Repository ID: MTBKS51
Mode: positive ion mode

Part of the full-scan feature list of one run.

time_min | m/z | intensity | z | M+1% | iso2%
17.05 | 521.471 | 1.3e2 | - | - | -
17.06 | 339.341 | 1.4e3 | - | - | -
17.06 | 675.678 | 9.6e2 | 1 | 53 | 19
17.06 | 338.788 | 3.0e2 | - | - | -
17.06 | 340.356 | 2.4e2 | - | - | -
17.06 | 614.508 | 2.4e2 | - | - | -
17.06 | 228.196 | 2.2e2 | - | - | -
17.06 | 338.870 | 2.2e2 | - | - | -
17.06 | 321.315 | 2.1e2 | - | - | -
17.06 | 618.581 | 1.7e2 | - | - | -
17.06 | 608.607 | 1.6e2 | - | - | -
17.06 | 700.591 | 1.5e2 | - | - | -
17.06 | 570.467 | 2.1e2 | - | - | -
17.06 | 604.570 | 1.8e2 | - | - | -
17.06 | 658.522 | 1.7e2 | - | - | -
17.06 | 622.611 | 1.4e2 | - | - | -
17.06 | 596.606 | 1.2e2 | - | - | -
17.07 | 656.558 | 1.6e2 | - | - | -
17.07 | 607.557 | 1.5e2 | - | - | -
17.07 | 588.542 | 1.4e2 | - | - | -
17.07 | 645.557 | 1.4e2 | - | - | -
17.07 | 494.458 | 1.4e2 | - | - | -
17.07 | 505.439 | 1.3e2 | - | - | -
17.07 | 662.648 | 1.3e2 | - | - | -
17.07 | 379.304 | 1.2e2 | - | - | -
17.08 | 526.434 | 1.9e2 | - | - | -
17.08 | 468.401 | 1.8e2 | - | - | -
17.08 | 312.326 | 1.4e2 | - | - | -
17.08 | 557.461 | 1.3e2 | - | - | -
17.08 | 483.417 | 1.2e2 | - | - | -
17.09 | 440.361 | 2.5e2 | - | - | -
17.09 | 600.497 | 1.7e2 | - | - | -
17.09 | 550.525 | 1.7e2 | - | - | -
17.10 | 572.459 | 2.3e2 | - | - | -
17.10 | 573.472 | 1.7e2 | - | - | -
17.10 | 524.505 | 1.6e2 | - | - | -
17.11 | 482.421 | 2.1e2 | - | - | -
17.11 | 556.453 | 1.6e2 | - | - | -
17.11 | 615.516 | 1.5e2 | - | - | -
17.11 | 628.540 | 1.5e2 | - | - | -
17.11 | 646.613 | 1.4e2 | - | - | -
17.11 | 520.475 | 1.3e2 | - | - | -
17.11 | 441.360 | 1.3e2 | - | - | -
17.11 | 528.417 | 2.8e2 | - | - | -
17.11 | 552.536 | 1.8e2 | - | - | -
17.11 | 594.593 | 1.7e2 | - | - | -
17.11 | 574.516 | 1.3e2 | - | - | -
17.11 | 648.637 | 1.3e2 | - | - | -
17.11 | 551.526 | 1.2e2 | - | - | -
17.11 | 452.401 | 1.2e2 | - | - | -
17.12 | 606.586 | 1.9e2 | - | - | -
17.12 | 535.489 | 1.3e2 | - | - | -
17.12 | 702.547 | 1.3e2 | - | - | -
17.12 | 508.476 | 1.3e2 | - | - | -
17.13 | 542.436 | 1.5e2 | - | - | -
17.13 | 424.366 | 1.4e2 | - | - | -
17.13 | 546.485 | 1.3e2 | - | - | -
17.14 | 484.386 | 2.8e2 | - | - | -
17.14 | 571.470 | 1.6e2 | - | - | -
17.14 | 612.525 | 1.5e2 | - | - | -
17.14 | 638.613 | 1.2e2 | - | - | -
17.15 | 519.457 | 1.3e2 | - | - | -
17.16 | 440.362 | 2.6e2 | - | - | -
17.16 | 586.491 | 1.9e2 | - | - | -
17.16 | 498.402 | 1.7e2 | - | - | -
17.16 | 579.529 | 1.5e2 | - | - | -
17.17 | 454.382 | 2.2e2 | - | - | -
17.17 | 632.596 | 1.6e2 | - | - | -
17.17 | 487.380 | 1.4e2 | - | - | -
17.17 | 461.377 | 1.3e2 | - | - | -
17.17 | 592.571 | 2.1e2 | - | - | -
17.17 | 618.587 | 1.7e2 | - | - | -
17.17 | 600.503 | 1.7e2 | - | - | -
17.17 | 602.553 | 1.6e2 | - | - | -
17.18 | 550.521 | 1.9e2 | - | - | -
17.18 | 636.629 | 1.5e2 | - | - | -
17.18 | 438.385 | 1.4e2 | - | - | -
17.18 | 527.437 | 1.3e2 | - | - | -
17.19 | 658.513 | 1.5e2 | - | - | -
17.19 | 512.414 | 1.5e2 | - | - | -
17.19 | 603.543 | 1.3e2 | - | - | -
17.19 | 335.279 | 1.3e2 | - | - | -
17.20 | 630.581 | 1.3e2 | - | - | -
17.21 | 608.608 | 1.5e2 | - | - | -
17.21 | 634.616 | 1.5e2 | - | - | -
17.21 | 577.531 | 1.4e2 | - | - | -
17.21 | 591.547 | 1.3e2 | - | - | -
17.21 | 557.457 | 1.2e2 | - | - | -
17.22 | 622.616 | 1.7e2 | - | - | -
17.22 | 520.474 | 1.4e2 | - | - | -
17.22 | 601.503 | 1.3e2 | - | - | -
17.22 | 684.593 | 1.3e2 | - | - | -
17.22 | 566.552 | 1.9e2 | - | - | -
17.22 | 578.558 | 1.9e2 | - | - | -
17.22 | 419.322 | 1.7e2 | 1 | 44 | -
17.22 | 562.522 | 1.6e2 | - | - | -
17.22 | 571.476 | 1.6e2 | - | - | -
17.22 | 563.511 | 1.5e2 | - | - | -
17.22 | 593.565 | 1.3e2 | - | - | -
17.22 | 506.457 | 1.3e2 | - | - | -
17.23 | 606.586 | 2.0e2 | - | - | -
17.23 | 556.455 | 1.6e2 | - | - | -
17.23 | 584.492 | 1.2e2 | - | - | -
17.24 | 620.600 | 1.8e2 | - | - | -
17.24 | 526.433 | 1.7e2 | - | - | -
17.24 | 536.507 | 1.7e2 | - | - | -
17.24 | 628.537 | 1.5e2 | - | - | -
17.25 | 482.413 | 2.0e2 | - | - | -
17.25 | 542.434 | 1.5e2 | - | - | -
17.25 | 605.568 | 1.3e2 | - | - | -
17.26 | 548.510 | 1.6e2 | - | - | -
17.26 | 560.505 | 1.4e2 | - | - | -
17.26 | 366.320 | 1.3e2 | - | - | -
17.27 | 522.492 | 1.5e2 | - | - | -
17.27 | 587.504 | 1.4e2 | - | - | -
17.27 | 561.498 | 1.3e2 | - | - | -
17.27 | 589.524 | 1.3e2 | - | - | -
17.28 | 571.469 | 1.8e2 | - | - | -
17.28 | 498.398 | 1.6e2 | - | - | -
17.28 | 396.334 | 1.5e2 | - | - | -
17.28 | 485.383 | 1.3e2 | - | - | -
17.28 | 524.508 | 1.3e2 | - | - | -
17.28 | 648.632 | 1.5e2 | - | - | -
17.30 | 586.494 | 1.7e2 | - | - | -
17.30 | 485.389 | 1.4e2 | - | - | -
17.30 | 588.541 | 1.3e2 | - | - | -
17.31 | 536.511 | 1.5e2 | - | - | -
17.31 | 634.623 | 1.5e2 | - | - | -
17.32 | 607.577 | 1.3e2 | - | - | -
17.33 | 663.463 | 3.3e2 | 1 | 45 | -
17.33 | 573.479 | 1.6e2 | - | - | -
17.33 | 764.541 | 5.2e2 | 1 | 49 | -
17.33 | 750.532 | 3.0e2 | 1 | 59 | 27
17.33 | 694.503 | 3.0e2 | 1 | 57 | 17
17.33 | 708.517 | 2.9e2 | 1 | 60 | -
17.33 | 524.498 | 1.7e2 | - | - | -
17.33 | 700.604 | 1.5e2 | - | - | -
17.33 | 632.606 | 1.4e2 | - | - | -
17.34 | 763.524 | 5.1e2 | - | - | -
17.34 | 656.559 | 1.5e2 | - | - | -
17.37 | 482.422 | 1.9e2 | - | - | -
17.37 | 612.532 | 1.4e2 | - | - | -
17.37 | 534.487 | 1.2e2 | - | - | -
17.38 | 632.599 | 1.7e2 | - | - | -
17.38 | 542.440 | 1.4e2 | - | - | -
17.39 | 618.583 | 2.0e2 | - | - | -
17.39 | 552.540 | 1.8e2 | - | - | -
17.39 | 628.544 | 1.4e2 | - | - | -
17.39 | 547.491 | 1.3e2 | - | - | -
17.39 | 523.486 | 1.3e2 | - | - | -
17.40 | 622.617 | 1.5e2 | - | - | -
17.40 | 759.227 | 1.5e2 | - | - | -
17.40 | 483.421 | 1.3e2 | - | - | -
17.41 | 531.447 | 1.4e2 | - | - | -
17.42 | 648.627 | 1.4e2 | - | - | -
17.43 | 572.453 | 1.9e2 | - | - | -
17.43 | 529.427 | 1.6e2 | - | - | -
17.43 | 860.677 | 1.4e2 | 1 | 58 | -
17.43 | 510.490 | 1.4e2 | - | - | -
17.43 | 633.581 | 1.3e2 | - | - | -
17.44 | 549.500 | 1.4e2 | - | - | -
17.44 | 517.439 | 1.4e2 | - | - | -
17.44 | 556.462 | 1.4e2 | - | - | -
17.44 | 521.476 | 1.4e2 | - | - | -
17.44 | 758.227 | 2.1e2 | - | - | -
17.44 | 600.507 | 1.8e2 | - | - | -
17.44 | 574.520 | 1.5e2 | - | - | -
17.44 | 602.543 | 1.4e2 | - | - | -
17.45 | 702.556 | 1.8e2 | 1 | 68 | -
17.45 | 816.651 | 1.8e2 | 1 | 68 | -
17.45 | 610.606 | 1.5e2 | - | - | -
17.45 | 494.454 | 1.3e2 | - | - | -
17.46 | 604.574 | 1.7e2 | - | - | -
17.46 | 531.437 | 1.5e2 | - | - | -
17.46 | 760.227 | 1.4e2 | 1 | 47 | -
17.47 | 772.618 | 2.5e2 | 1 | 51 | -
17.47 | 606.579 | 2.0e2 | - | - | -
17.47 | 468.397 | 1.6e2 | - | - | -
17.47 | 646.610 | 1.5e2 | - | - | -
17.47 | 608.608 | 1.5e2 | - | - | -
17.47 | 601.509 | 1.3e2 | - | - | -
17.47 | 777.575 | 1.3e2 | 1 | 64 | -
17.48 | 658.523 | 1.6e2 | 1 | 59 | 44
17.48 | 589.521 | 1.3e2 | - | - | -
17.49 | 482.408 | 1.4e2 | - | - | -
17.50 | 728.597 | 3.1e2 | 1 | 45 | -
17.50 | 698.223 | 2.8e2 | - | - | -
17.50 | 620.598 | 1.8e2 | - | - | -
17.50 | 700.221 | 1.5e2 | 1 | 58 | -
17.50 | 549.504 | 1.4e2 | - | - | -
17.50 | 684.207 | 7.0e2 | 1 | 67 | 53
17.50 | 608.595 | 1.8e2 | - | - | -
17.50 | 615.508 | 1.5e2 | - | - | -
17.50 | 699.596 | 1.4e2 | - | - | -
17.51 | 485.387 | 1.5e2 | - | - | -
17.51 | 542.440 | 1.5e2 | - | - | -
17.51 | 658.519 | 1.3e2 | - | - | -
17.52 | 684.574 | 2.9e2 | 1 | 55 | -
17.52 | 578.550 | 1.8e2 | - | - | -
17.52 | 699.224 | 1.8e2 | - | - | -
17.52 | 699.601 | 1.5e2 | - | - | -
17.52 | 698.601 | 1.4e2 | - | - | -
17.52 | 519.451 | 1.4e2 | - | - | -
17.52 | 582.586 | 1.3e2 | - | - | -
17.52 | 689.543 | 1.2e2 | - | - | -
17.53 | 550.529 | 1.7e2 | - | - | -
17.53 | 487.388 | 1.3e2 | - | - | -
17.54 | 700.602 | 1.9e2 | - | - | -
17.54 | 548.506 | 1.5e2 | - | - | -
17.55 | 640.545 | 2.9e2 | - | - | -
17.55 | 572.462 | 2.2e2 | - | - | -
17.55 | 594.588 | 1.9e2 | - | - | -
17.55 | 600.505 | 1.5e2 | - | - | -
17.55 | 642.558 | 1.3e2 | - | - | -
17.55 | 601.499 | 1.8e2 | - | - | -
17.55 | 578.560 | 1.7e2 | - | - | -
17.55 | 615.520 | 1.7e2 | - | - | -
17.55 | 556.450 | 1.4e2 | - | - | -
17.55 | 587.497 | 1.3e2 | - | - | -
17.55 | 591.537 | 1.3e2 | - | - | -
17.56 | 596.519 | 2.5e2 | - | - | -
17.56 | 634.606 | 1.7e2 | - | - | -
17.56 | 535.486 | 1.4e2 | - | - | -
17.56 | 636.638 | 1.3e2 | - | - | -
17.56 | 510.490 | 1.3e2 | - | - | -
17.57 | 482.423 | 1.9e2 | - | - | -
17.57 | 606.587 | 1.7e2 | - | - | -
17.57 | 553.491 | 1.7e2 | - | - | -
17.57 | 597.514 | 1.6e2 | - | - | -
17.58 | 592.565 | 1.9e2 | - | - | -
17.58 | 557.457 | 1.9e2 | - | - | -
17.58 | 622.614 | 1.7e2 | - | - | -
17.59 | 508.465 | 1.9e2 | - | - | -
17.59 | 522.486 | 1.8e2 | - | - | -
17.60 | 102.128 | 2.0e2 | - | - | -
17.60 | 513.417 | 2.0e2 | 1 | 45 | -
17.60 | 566.542 | 1.9e2 | - | - | -
17.60 | 469.389 | 1.6e2 | - | - | -
17.60 | 560.500 | 1.3e2 | - | - | -
17.60 | 146.981 | 3.4e2 | - | - | -
17.60 | 580.573 | 1.7e2 | - | - | -
17.61 | 401.287 | 2.3e2 | 1 | 34 | -
17.61 | 357.261 | 2.2e2 | - | - | -
17.62 | 503.420 | 1.2e2 | - | - | -
17.63 | 445.321 | 2.1e2 | - | - | -
17.63 | 622.615 | 1.5e2 | - | - | -
17.64 | 468.403 | 1.5e2 | - | - | -
17.64 | 273.167 | 1.3e2 | - | - | -
17.66 | 646.608 | 1.6e2 | - | - | -
17.66 | 574.518 | 1.3e2 | - | - | -
17.66 | 776.234 | 1.9e2 | 1 | 71 | 58
17.66 | 498.405 | 1.8e2 | - | - | -
17.66 | 790.249 | 1.6e2 | - | - | -
17.66 | 791.254 | 1.3e2 | 1 | 75 | -
17.67 | 531.432 | 1.8e2 | - | - | -
17.67 | 493.437 | 1.4e2 | - | - | -
17.67 | 587.507 | 1.3e2 | - | - | -
17.68 | 594.588 | 1.6e2 | - | - | -
17.68 | 556.463 | 1.4e2 | - | - | -
17.69 | 550.522 | 1.9e2 | - | - | -
17.69 | 620.597 | 1.7e2 | - | - | -
17.69 | 496.452 | 1.6e2 | - | - | -
17.69 | 600.508 | 1.6e2 | - | - | -
17.69 | 642.568 | 1.4e2 | - | - | -
17.69 | 630.580 | 1.3e2 | - | - | -
17.69 | 582.581 | 1.2e2 | - | - | -
17.70 | 606.581 | 1.7e2 | - | - | -
17.70 | 563.505 | 1.4e2 | - | - | -
17.70 | 636.638 | 1.3e2 | - | - | -
17.71 | 454.379 | 2.2e2 | - | - | -
17.71 | 564.540 | 1.7e2 | - | - | -
17.71 | 618.592 | 1.5e2 | - | - | -
17.71 | 576.545 | 1.5e2 | - | - | -
17.71 | 629.540 | 1.4e2 | - | - | -
17.71 | 543.455 | 1.4e2 | - | - | -
17.71 | 473.369 | 1.3e2 | - | - | -
17.71 | 563.519 | 1.3e2 | - | - | -
17.72 | 614.511 | 2.0e2 | - | - | -
17.72 | 591.549 | 1.5e2 | - | - | -
17.72 | 507.458 | 1.5e2 | - | - | -
17.72 | 533.468 | 1.4e2 | - | - | -
17.72 | 602.559 | 1.4e2 | - | - | -
17.72 | 589.528 | 1.3e2 | - | - | -
17.72 | 616.573 | 1.3e2 | - | - | -
17.72 | 475.396 | 1.2e2 | - | - | -
17.72 | 578.554 | 1.8e2 | - | - | -
17.72 | 580.570 | 1.8e2 | - | - | -
17.72 | 590.554 | 1.8e2 | - | - | -
17.72 | 573.481 | 1.7e2 | - | - | -
17.72 | 521.465 | 1.5e2 | - | - | -
17.72 | 534.492 | 1.4e2 | - | - | -
17.72 | 561.501 | 1.3e2 | - | - | -
17.73 | 552.537 | 1.9e2 | - | - | -
17.73 | 622.618 | 1.5e2 | 1 | 51 | -
17.73 | 491.427 | 1.4e2 | - | - | -
17.73 | 485.385 | 1.4e2 | - | - | -
17.74 | 528.421 | 2.2e2 | - | - | -
17.74 | 634.615 | 1.6e2 | - | - | -
17.74 | 521.474 | 1.6e2 | - | - | -
17.74 | 527.436 | 1.4e2 | - | - | -
17.74 | 607.564 | 1.4e2 | - | - | -
17.74 | 574.525 | 1.4e2 | - | - | -
17.74 | 559.482 | 1.4e2 | - | - | -
17.74 | 537.504 | 1.3e2 | - | - | -
17.74 | 560.511 | 1.3e2 | - | - | -
17.74 | 451.398 | 1.3e2 | - | - | -
17.74 | 656.572 | 1.3e2 | - | - | -
17.75 | 572.465 | 2.3e2 | - | - | -
17.75 | 592.572 | 1.8e2 | - | - | -
17.75 | 526.433 | 1.6e2 | - | - | -
17.75 | 571.475 | 1.6e2 | - | - | -
17.75 | 535.489 | 1.6e2 | - | - | -
17.75 | 586.492 | 1.6e2 | - | - | -
17.75 | 523.485 | 1.5e2 | - | - | -
17.75 | 648.635 | 1.4e2 | - | - | -
17.75 | 646.618 | 1.4e2 | - | - | -
17.76 | 576.537 | 2.0e2 | - | - | -
17.76 | 529.432 | 1.7e2 | - | - | -
17.76 | 522.490 | 1.6e2 | - | - | -
17.76 | 602.549 | 1.6e2 | - | - | -
17.76 | 636.628 | 1.5e2 | - | - | -
17.76 | 557.466 | 1.4e2 | - | - | -
17.76 | 519.460 | 1.4e2 | - | - | -
17.76 | 603.533 | 1.4e2 | - | - | -
17.76 | 510.487 | 1.4e2 | - | - | -
17.76 | 585.492 | 1.3e2 | - | - | -
17.76 | 575.509 | 1.3e2 | - | - | -
17.76 | 551.521 | 1.3e2 | - | - | -
17.76 | 520.474 | 1.3e2 | - | - | -
17.76 | 512.414 | 1.3e2 | - | - | -
17.76 | 659.564 | 1.3e2 | - | - | -
17.77 | 410.351 | 2.0e2 | - | - | -
17.77 | 570.469 | 1.8e2 | - | - | -
17.77 | 587.500 | 1.6e2 | - | - | -
17.77 | 445.327 | 1.6e2 | - | - | -
17.77 | 507.451 | 1.5e2 | - | - | -
17.77 | 556.451 | 1.4e2 | - | - | -
17.77 | 498.402 | 1.8e2 | - | - | -
17.77 | 658.525 | 1.5e2 | - | - | -
17.77 | 588.538 | 1.5e2 | - | - | -
17.77 | 463.396 | 1.3e2 | - | - | -
17.78 | 620.607 | 1.5e2 | - | - | -
17.78 | 477.411 | 1.4e2 | - | - | -
17.80 | 486.824 | 3.2e2 | - | - | -
17.80 | 103.957 | 2.3e2 | - | - | -
17.80 | 527.849 | 1.5e2 | 1 | 47 | -
17.81 | 449.792 | 9.5e2 | - | - | -
17.81 | 570.685 | 5.3e2 | - | - | -
17.81 | 488.821 | 4.0e2 | - | - | -
17.81 | 492.820 | 2.7e2 | - | - | -
17.81 | 560.669 | 2.3e2 | - | - | -
17.82 | 338.872 | 9.0e2 | - | - | -
17.82 | 102.508 | 7.1e2 | - | - | -
17.82 | 334.878 | 6.7e2 | - | - | -
17.82 | 190.979 | 6.3e2 | - | - | -
17.82 | 105.963 | 5.0e2 | - | - | -
17.82 | 192.979 | 4.4e2 | - | - | -
17.82 | 103.507 | 4.1e2 | - | - | -
17.82 | 184.987 | 3.7e2 | - | - | -
17.82 | 152.954 | 3.6e2 | - | - | -
17.82 | 104.507 | 3.5e2 | - | - | -
17.82 | 107.963 | 3.4e2 | - | - | -
17.82 | 171.987 | 3.0e2 | - | - | -
17.82 | 109.964 | 2.8e2 | - | - | -
17.82 | 132.961 | 1.7e2 | - | - | -
17.82 | 115.968 | 1.6e2 | - | - | -
17.83 | 180.953 | 4.7e2 | - | - | -
17.83 | 143.923 | 3.6e2 | - | - | -
17.83 | 285.858 | 1.7e2 | - | - | -
17.83 | 241.886 | 2.7e2 | 1 | 23 | -
17.83 | 223.990 | 2.6e2 | 1 | 19 | -
17.84 | 172.956 | 6.2e2 | - | - | -
17.84 | 144.984 | 3.2e2 | - | - | -
17.84 | 284.838 | 1.3e2 | - | - | -
17.85 | 131.931 | 3.7e2 | 1 | 10 | -
17.85 | 300.897 | 1.3e2 | - | - | -
17.86 | 158.004 | 1.4e2 | - | - | -
17.88 | 149.954 | 3.4e2 | - | - | -
17.89 | 182.983 | 5.3e2 | - | - | -
17.89 | 128.953 | 2.7e2 | - | - | -
17.89 | 151.953 | 2.1e2 | - | - | -
17.90 | 130.967 | 3.5e2 | - | - | -
17.91 | 153.954 | 1.8e2 | - | - | -
17.92 | 158.960 | 6.6e2 | - | - | -
17.92 | 154.990 | 4.3e2 | - | - | -
17.92 | 110.018 | 4.1e2 | - | - | -
17.92 | 111.978 | 2.0e2 | - | - | -
17.92 | 303.883 | 1.4e2 | - | - | -
17.93 | 408.788 | 1.3e2 | - | - | -
17.93 | 295.883 | 1.9e2 | - | - | -
17.94 | 159.970 | 1.7e2 | - | - | -
17.95 | 139.966 | 1.4e2 | - | - | -
17.98 | 114.968 | 1.3e2 | - | - | -
17.99 | 113.960 | 8.2e2 | - | - | -
17.99 | 258.885 | 3.3e2 | - | - | -
17.99 | 142.964 | 1.4e2 | - | - | -
18.00 | 141.955 | 8.9e2 | - | - | -
18.02 | 287.889 | 3.5e2 | - | - | -
18.03 | 363.792 | 1.2e2 | - | - | -
18.05 | 246.864 | 3.0e2 | - | - | -
